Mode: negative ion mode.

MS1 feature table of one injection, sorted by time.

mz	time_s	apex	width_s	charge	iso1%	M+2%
745.304	347	1.9e1	6	-	-	-
860.226	347	9.1e0	4	-	-	-
123.897	347	5.4e0	5	-	-	-
763.305	348	2.1e1	4	1	62	-
103.920	348	1.6e1	23	-	-	-
218.863	348	8.1e0	5	-	-	-
559.314	348	8.1e0	6	-	-	-
535.299	348	8.1e0	4	-	-	-
623.160	348	6.1e0	3	-	-	-
115.920	349	2.3e1	7	-	-	-
178.870	349	8.1e0	3	-	-	-
146.937	349	1.2e1	5	-	-	-
757.247	350	8.1e0	3	-	-	-
174.883	350	9.1e0	4	-	-	-
206.969	351	8.8e0	4	-	-	-
767.372	351	7.1e0	3	-	-	-
133.014	351	7.1e0	3	-	-	-
523.353	351	2.3e1	4	-	-	-
174.833	351	1.8e1	5	-	-	-
162.981	351	8.1e0	5	-	-	-
554.100	352	1.1e1	4	-	-	-
134.985	352	8.1e0	5	-	-	-
678.142	352	6.1e0	3	-	-	-
162.987	353	1.0e1	6	-	-	-
757.270	353	5.1e0	3	-	-	-
115.925	353	1.7e1	4	-	-	-
190.929	353	6.1e0	3	-	-	-
137.009	354	4.8e1	11	-	-	-
160.843	354	1.2e1	7	-	-	-
145.931	354	1.1e1	7	-	-	-
125.874	355	1.5e1	5	-	-	-
591.166	355	3.5e1	3	-	-	-
168.836	355	2.0e1	12	-	-	-
522.359	355	8.1e0	4	-	-	-
519.313	356	4.5e1	11	-	-	-
577.290	356	6.1e0	4	-	-	-
138.020	356	4.1e0	3	-	-	-
430.115	357	4.3e1	3	-	-	-
206.975	357	1.2e1	6	-	-	-
430.121	358	4.3e1	7	-	-	-
